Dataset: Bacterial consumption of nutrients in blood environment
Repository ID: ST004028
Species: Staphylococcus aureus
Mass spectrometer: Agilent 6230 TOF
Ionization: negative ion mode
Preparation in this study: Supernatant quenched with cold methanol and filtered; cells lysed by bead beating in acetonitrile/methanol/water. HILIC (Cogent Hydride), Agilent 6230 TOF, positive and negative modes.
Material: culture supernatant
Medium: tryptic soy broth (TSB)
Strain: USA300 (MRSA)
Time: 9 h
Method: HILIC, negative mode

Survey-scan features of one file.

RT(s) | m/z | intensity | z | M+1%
64 | 171.831 | 2.2e4 | - | -
64 | 201.801 | 2.1e4 | - | -
65 | 137.023 | 3.9e4 | - | -
65 | 140.931 | 1.6e4 | - | -
65 | 363.025 | 8.7e3 | - | -
65 | 177.020 | 7.9e3 | - | -
66 | 607.131 | 3.4e4 | - | -
66 | 93.034 | 2.3e4 | - | -
66 | 369.121 | 1.9e4 | - | -
66 | 405.164 | 1.8e4 | - | -
67 | 189.074 | 4.5e4 | - | -
67 | 188.034 | 4.4e4 | - | -
67 | 321.120 | 3.5e4 | - | -
67 | 296.072 | 3.0e4 | - | -
67 | 121.028 | 1.9e4 | - | -
67 | 399.129 | 1.2e4 | - | -
68 | 288.106 | 4.7e4 | - | -
68 | 157.045 | 3.6e4 | - | -
68 | 190.017 | 3.5e4 | - | -
68 | 234.111 | 3.3e4 | - | -
68 | 306.096 | 3.1e4 | - | -
68 | 222.050 | 2.8e4 | - | -
68 | 186.075 | 2.7e4 | - | -
68 | 223.013 | 1.8e4 | - | -
68 | 308.080 | 1.3e4 | - | -
68 | 100.003 | 1.2e4 | - | -
68 | 389.140 | 1.2e4 | - | -
68 | 423.139 | 1.0e4 | - | -
68 | 386.135 | 9.1e3 | - | -
68 | 403.139 | 3.8e4 | 1 | 37
68 | 464.163 | 2.6e4 | - | -
68 | 234.994 | 1.7e4 | - | -
68 | 486.199 | 1.6e4 | - | -
68 | 195.000 | 1.5e4 | - | -
68 | 457.161 | 1.1e4 | - | -
68 | 291.055 | 1.1e4 | - | -
68 | 619.225 | 8.1e3 | - | -
69 | 180.981 | 3.4e4 | - | -
69 | 182.998 | 2.7e4 | - | -
69 | 397.048 | 2.5e4 | - | -
69 | 333.121 | 2.2e4 | - | -
69 | 161.008 | 2.2e4 | - | -
69 | 213.008 | 2.0e4 | - | -
69 | 271.044 | 1.8e4 | - | -
69 | 441.121 | 1.6e4 | - | -
69 | 582.193 | 1.6e4 | - | -
69 | 553.198 | 1.4e4 | - | -
69 | 541.166 | 1.4e4 | - | -
69 | 552.196 | 1.3e4 | - | -
69 | 508.174 | 1.0e4 | - | -
69 | 580.209 | 1.0e4 | - | -
69 | 433.142 | 9.6e3 | - | -
69 | 410.124 | 9.4e3 | - | -
69 | 137.968 | 8.9e3 | - | -
69 | 583.188 | 7.1e3 | - | -
70 | 239.983 | 4.4e4 | - | -
70 | 1024.005 | 4.1e4 | - | -
70 | 101.023 | 4.0e4 | - | -
70 | 491.153 | 3.7e4 | - | -
70 | 185.003 | 3.4e4 | - | -
70 | 617.231 | 2.8e4 | - | -
70 | 241.000 | 2.8e4 | - | -
70 | 336.126 | 1.9e4 | - | -
70 | 197.013 | 1.9e4 | - | -
70 | 338.085 | 1.9e4 | - | -
70 | 142.992 | 1.8e4 | - | -
70 | 538.169 | 1.7e4 | - | -
70 | 532.203 | 1.4e4 | - | -
70 | 323.099 | 9.9e3 | - | -
70 | 454.144 | 7.2e3 | - | -
71 | 158.080 | 2.9e4 | - | -
71 | 210.993 | 1.9e4 | - | -
71 | 324.077 | 1.7e4 | - | -
71 | 99.008 | 1.6e4 | - | -
71 | 444.167 | 1.6e4 | - | -
71 | 124.954 | 8.8e3 | - | -
71 | 1037.999 | 8.0e3 | - | -
71 | 114.932 | 7.9e3 | - | -
71 | 1158.987 | 6.3e3 | - | -
72 | 224.068 | 4.6e4 | - | -
72 | 172.096 | 3.4e4 | - | -
72 | 619.038 | 2.4e4 | - | -
72 | 421.004 | 1.4e4 | - | -
72 | 57.035 | 1.0e4 | - | -
72 | 536.181 | 8.9e3 | - | -
72 | 460.175 | 8.9e3 | - | -
73 | 345.963 | 3.1e4 | 1 | 24
73 | 130.997 | 1.4e4 | - | -
74 | 630.141 | 4.2e4 | 1 | 28
74 | 855.254 | 2.8e4 | 1 | 37
75 | 672.237 | 4.2e4 | - | -
75 | 1010.026 | 3.3e4 | - | -
75 | 424.160 | 1.5e4 | - | -
76 | 205.028 | 3.5e4 | - | -
76 | 212.049 | 3.1e4 | - | -
76 | 350.094 | 2.4e4 | - | -
76 | 246.062 | 2.4e4 | - | -
76 | 357.061 | 1.6e4 | - | -
76 | 142.049 | 1.5e4 | - | -
76 | 149.996 | 1.5e4 | - | -
76 | 144.063 | 1.5e4 | - | -
76 | 1053.871 | 1.4e4 | - | -
76 | 860.312 | 1.1e4 | 1 | 50
76 | 678.277 | 1.0e4 | - | -
76 | 661.253 | 7.9e3 | - | -
76 | 664.259 | 7.7e3 | - | -
76 | 389.151 | 7.4e3 | - | -
76 | 122.976 | 6.1e3 | - | -
77 | 110.976 | 4.2e4 | - | -
77 | 197.807 | 3.6e4 | - | -
77 | 195.810 | 3.2e4 | - | -
77 | 434.142 | 3.0e4 | - | -
77 | 331.147 | 2.9e4 | - | -
77 | 118.998 | 2.7e4 | - | -
77 | 1107.047 | 2.6e4 | - | -
77 | 198.033 | 2.4e4 | - | -
77 | 138.860 | 2.3e4 | - | -
77 | 215.013 | 2.2e4 | - | -
77 | 221.018 | 2.0e4 | - | -
77 | 140.996 | 1.9e4 | - | -
77 | 232.047 | 1.8e4 | - | -
77 | 635.206 | 1.8e4 | - | -
77 | 369.047 | 1.7e4 | - | -
77 | 75.008 | 1.5e4 | - | -
77 | 178.838 | 1.1e4 | - | -
77 | 713.216 | 1.1e4 | - | -
77 | 71.014 | 1.1e4 | - | -
77 | 438.118 | 9.8e3 | - | -
77 | 151.006 | 7.8e3 | - | -
77 | 199.020 | 7.7e3 | - | -
77 | 882.289 | 7.6e3 | - | -
77 | 813.259 | 6.7e3 | - | -
77 | 72.993 | 6.5e3 | - | -
77 | 235.041 | 6.4e3 | - | -
77 | 159.025 | 5.4e3 | - | -
78 | 163.024 | 3.9e4 | - | -
78 | 105.018 | 3.6e4 | - | -
78 | 289.040 | 3.5e4 | - | -
78 | 267.105 | 1.8e4 | - | -
78 | 253.090 | 1.8e4 | - | -
78 | 691.232 | 1.7e4 | 1 | 44
78 | 548.175 | 1.5e4 | 1 | 37
78 | 168.020 | 1.3e4 | - | -
78 | 562.189 | 1.1e4 | 1 | 54
78 | 657.191 | 1.0e4 | - | -
78 | 455.132 | 9.7e3 | - | -
78 | 152.009 | 9.5e3 | - | -
78 | 916.341 | 9.2e3 | 1 | 78
78 | 294.107 | 8.5e3 | - | -
78 | 773.284 | 8.2e3 | - | -
78 | 570.159 | 7.1e3 | - | -
79 | 130.047 | 3.3e4 | - | -
79 | 189.950 | 2.8e4 | - | -
79 | 619.211 | 2.2e4 | - | -
79 | 239.076 | 2.1e4 | - | -
79 | 333.111 | 1.0e4 | - | -
79 | 158.042 | 8.9e3 | - | -
79 | 331.013 | 8.2e3 | - | -
79 | 802.309 | 6.8e3 | - | -
79 | 787.296 | 6.1e3 | - | -
80 | 401.059 | 1.6e4 | - | -
80 | 116.925 | 1.0e4 | - | -
80 | 651.189 | 8.4e3 | - | -
80 | 844.318 | 7.4e3 | - | -
80 | 130.954 | 7.2e3 | - | -
80 | 130.927 | 7.1e3 | - | -
80 | 633.241 | 7.0e3 | - | -
81 | 217.049 | 4.6e4 | - | -
81 | 306.081 | 2.5e4 | - | -
81 | 419.158 | 1.5e4 | - | -
81 | 345.096 | 1.3e4 | - | -
81 | 206.064 | 1.2e4 | - | -
81 | 160.023 | 1.2e4 | - | -
81 | 102.019 | 7.2e3 | - | -
81 | 558.200 | 6.1e3 | - | -
81 | 543.198 | 5.9e3 | - | -
81 | 800.330 | 5.7e3 | - | -
81 | 322.091 | 5.5e3 | - | -
81 | 735.271 | 5.3e3 | - | -
82 | 276.103 | 4.0e4 | - | -
82 | 733.289 | 2.1e4 | - | -
82 | 299.040 | 2.0e4 | - | -
82 | 715.278 | 1.9e4 | 1 | 45
82 | 245.078 | 1.7e4 | - | -
82 | 207.045 | 1.6e4 | - | -
82 | 249.074 | 1.5e4 | - | -
82 | 149.008 | 1.4e4 | - | -
82 | 734.283 | 8.8e3 | - | -
82 | 352.100 | 8.0e3 | - | -
82 | 335.100 | 6.4e3 | - | -
82 | 292.085 | 6.2e3 | - | -
82 | 706.268 | 5.8e3 | - | -
83 | 392.127 | 3.4e4 | 1 | 34
83 | 501.197 | 2.8e4 | - | -
83 | 280.095 | 2.3e4 | - | -
83 | 427.179 | 2.0e4 | - | -
83 | 519.168 | 1.4e4 | - | -
83 | 327.085 | 1.4e4 | - | -
83 | 229.040 | 1.4e4 | - | -
83 | 460.162 | 1.3e4 | - | -
83 | 373.081 | 1.0e4 | - | -
83 | 438.124 | 9.7e3 | - | -
83 | 584.251 | 9.6e3 | - | -
83 | 484.245 | 8.9e3 | - | -
83 | 566.191 | 8.0e3 | - | -
83 | 872.311 | 7.0e3 | - | -
83 | 703.260 | 6.8e3 | - | -
83 | 590.211 | 6.7e3 | - | -
83 | 380.122 | 6.7e3 | - | -
83 | 616.237 | 6.7e3 | - | -
83 | 441.117 | 6.5e3 | - | -
83 | 452.148 | 6.3e3 | - | -
83 | 470.132 | 6.1e3 | - | -
83 | 637.217 | 6.0e3 | - | -
84 | 588.198 | 3.2e4 | - | -
84 | 475.200 | 2.3e4 | - | -
84 | 350.118 | 1.9e4 | - | -
84 | 525.164 | 1.2e4 | - | -
84 | 214.029 | 9.8e3 | - | -
84 | 382.118 | 9.4e3 | - | -
84 | 412.123 | 8.7e3 | - | -
84 | 598.243 | 7.9e3 | - | -
84 | 671.265 | 6.0e3 | - | -
85 | 488.179 | 7.8e3 | - | -
85 | 686.182 | 6.9e3 | - | -
85 | 1037.996 | 5.8e3 | - | -
86 | 264.934 | 9.7e3 | - | -
86 | 358.147 | 7.0e3 | - | -
87 | 383.058 | 3.4e4 | - | -
87 | 383.116 | 1.9e4 | - | -
87 | 363.138 | 1.4e4 | - | -
87 | 375.135 | 1.4e4 | - | -
87 | 469.126 | 1.1e4 | - | -
87 | 208.028 | 1.0e4 | - | -
87 | 285.062 | 9.7e3 | - | -
88 | 339.033 | 2.2e4 | - | -
88 | 190.066 | 2.1e4 | - | -
88 | 190.033 | 1.8e4 | - | -
88 | 571.496 | 1.7e4 | 1 | 42
88 | 303.081 | 1.6e4 | - | -
88 | 626.171 | 1.5e4 | 1 | 44
88 | 222.042 | 1.3e4 | - | -
88 | 201.052 | 1.2e4 | - | -
88 | 572.195 | 6.7e3 | - | -
88 | 320.088 | 6.7e3 | - | -
88 | 660.209 | 6.6e3 | - | -
88 | 194.945 | 5.9e3 | - | -
89 | 281.086 | 3.2e4 | - | -
89 | 276.096 | 3.0e4 | - | -
89 | 212.034 | 2.8e4 | - | -
89 | 325.182 | 1.8e4 | - | -
89 | 216.059 | 1.7e4 | - | -
89 | 249.068 | 1.4e4 | - | -
89 | 180.008 | 1.1e4 | - | -
89 | 326.093 | 1.0e4 | - | -
89 | 297.146 | 7.1e3 | - | -
90 | 254.078 | 4.1e4 | - | -
90 | 424.160 | 3.4e4 | - | -
90 | 224.047 | 3.1e4 | - | -
90 | 668.240 | 2.1e4 | - | -
90 | 170.044 | 1.7e4 | - | -
90 | 247.057 | 1.5e4 | - | -
90 | 301.031 | 1.5e4 | - | -
90 | 359.068 | 1.4e4 | - | -
91 | 479.160 | 4.5e4 | - | -
91 | 138.983 | 3.7e4 | - | -
91 | 491.185 | 3.4e4 | - | -
91 | 299.082 | 3.2e4 | - | -
91 | 132.029 | 3.2e4 | - | -
91 | 564.235 | 3.2e4 | - | -
91 | 412.117 | 3.1e4 | - | -
91 | 329.013 | 2.9e4 | - | -
91 | 653.218 | 2.5e4 | - | -
91 | 337.056 | 2.4e4 | - | -
91 | 305.089 | 1.8e4 | - | -
91 | 272.998 | 1.7e4 | - | -
91 | 200.054 | 1.3e4 | - | -
91 | 116.034 | 1.2e4 | - | -
91 | 213.083 | 9.6e3 | - | -
91 | 378.020 | 8.9e3 | - | -
92 | 535.189 | 3.9e4 | - | -
92 | 397.133 | 3.6e4 | - | -
92 | 194.996 | 3.5e4 | - | -
92 | 461.182 | 3.5e4 | - | -
92 | 466.156 | 2.2e4 | - | -
92 | 576.228 | 2.0e4 | - | -
92 | 478.174 | 1.9e4 | - | -
92 | 207.995 | 1.8e4 | - | -
92 | 415.094 | 1.4e4 | - | -
92 | 414.108 | 1.4e4 | - | -
92 | 94.981 | 1.2e4 | - | -
93 | 461.178 | 4.6e4 | - | -
93 | 459.162 | 4.5e4 | - | -
93 | 289.099 | 4.1e4 | - | -
93 | 520.172 | 3.9e4 | - | -
93 | 768.344 | 3.7e4 | - | -
93 | 262.060 | 3.2e4 | - | -
93 | 113.936 | 3.0e4 | - | -
93 | 669.316 | 2.7e4 | - | -
93 | 344.117 | 2.6e4 | - | -
93 | 703.276 | 2.5e4 | - | -
93 | 367.088 | 2.5e4 | - | -
93 | 435.151 | 1.8e4 | - | -
93 | 523.187 | 1.8e4 | - | -
93 | 151.007 | 1.8e4 | - | -
93 | 79.957 | 1.8e4 | - | -
93 | 307.107 | 1.7e4 | - | -
93 | 122.975 | 1.7e4 | - | -
93 | 442.116 | 1.5e4 | - | -
93 | 604.252 | 1.4e4 | - | -
93 | 1049.038 | 1.4e4 | - | -
93 | 800.338 | 1.3e4 | - | -
93 | 552.199 | 1.3e4 | - | -
93 | 380.119 | 1.3e4 | - | -
93 | 219.053 | 1.2e4 | - | -
93 | 231.062 | 1.1e4 | - | -
93 | 199.003 | 9.2e3 | - | -
94 | 110.975 | 4.6e4 | - | -
94 | 471.173 | 4.5e4 | - | -
94 | 393.143 | 4.3e4 | - | -
94 | 580.200 | 4.3e4 | - | -
94 | 687.266 | 4.1e4 | - | -
94 | 406.140 | 3.7e4 | - | -
94 | 431.174 | 2.5e4 | - | -
94 | 507.171 | 2.2e4 | - | -
94 | 592.213 | 2.2e4 | 1 | 51
94 | 185.993 | 2.1e4 | - | -
94 | 368.102 | 2.0e4 | - | -
94 | 567.198 | 2.0e4 | - | -
94 | 290.095 | 1.9e4 | - | -
94 | 508.169 | 1.8e4 | - | -
95 | 285.071 | 4.1e4 | - | -
95 | 395.114 | 4.0e4 | - | -
95 | 566.185 | 4.0e4 | - | -
95 | 244.058 | 3.4e4 | - | -
95 | 475.194 | 3.1e4 | - | -
95 | 521.187 | 2.6e4 | - | -
95 | 425.138 | 2.3e4 | - | -
95 | 409.134 | 1.6e4 | - | -
95 | 553.289 | 1.4e4 | - | -
95 | 510.178 | 1.4e4 | - | -
95 | 403.066 | 1.1e4 | - | -
96 | 184.017 | 3.3e4 | - | -
96 | 182.997 | 3.2e4 | - | -
96 | 382.112 | 1.8e4 | - | -
96 | 384.101 | 1.8e4 | - | -
96 | 553.204 | 1.5e4 | - | -
96 | 613.154 | 1.4e4 | - | -
96 | 534.291 | 1.3e4 | - | -
96 | 565.183 | 1.3e4 | - | -
96 | 312.157 | 1.2e4 | - | -
96 | 651.258 | 1.0e4 | - | -
96 | 198.025 | 9.1e3 | - | -
96 | 611.193 | 9.0e3 | - | -
97 | 428.098 | 4.1e4 | - | -
97 | 353.058 | 3.0e4 | - | -
97 | 450.151 | 2.7e4 | - | -
97 | 449.136 | 2.6e4 | - | -
97 | 486.105 | 2.5e4 | - | -
97 | 446.096 | 2.3e4 | - | -
97 | 288.977 | 2.2e4 | - | -
97 | 455.031 | 1.9e4 | - | -
97 | 137.971 | 1.8e4 | - | -
97 | 387.064 | 1.6e4 | - | -
97 | 130.956 | 1.5e4 | - | -
97 | 140.931 | 1.2e4 | - | -
97 | 145.923 | 1.0e4 | - | -
98 | 178.840 | 4.6e4 | - | -
98 | 571.134 | 3.7e4 | - | -
98 | 234.973 | 3.6e4 | - | -
98 | 347.031 | 3.1e4 | - | -
98 | 336.991 | 2.5e4 | - | -
98 | 180.838 | 2.2e4 | - | -
98 | 346.011 | 2.1e4 | - | -
98 | 195.992 | 2.1e4 | - | -
98 | 551.154 | 2.0e4 | - | -
98 | 212.910 | 2.0e4 | - | -
98 | 574.130 | 1.7e4 | - | -
98 | 304.967 | 1.5e4 | - | -
98 | 435.046 | 1.5e4 | - | -
98 | 450.056 | 1.1e4 | - | -
98 | 669.208 | 8.8e3 | - | -
98 | 624.230 | 8.2e3 | - | -
99 | 301.040 | 3.8e4 | - | -
99 | 208.952 | 3.4e4 | - | -
99 | 323.062 | 3.2e4 | - | -
99 | 225.085 | 2.7e4 | - | -
99 | 494.101 | 2.3e4 | - | -
99 | 302.031 | 2.3e4 | - | -
99 | 360.035 | 2.2e4 | - | -
99 | 233.947 | 2.2e4 | - | -
99 | 203.065 | 2.1e4 | - | -
99 | 314.904 | 2.0e4 | - | -
99 | 540.199 | 1.9e4 | - | -
99 | 159.964 | 1.9e4 | - | -
99 | 707.265 | 1.9e4 | - | -
99 | 176.935 | 1.7e4 | - | -
99 | 510.858 | 1.4e4 | - | -
99 | 532.840 | 1.3e4 | - | -
99 | 658.165 | 1.3e4 | - | -
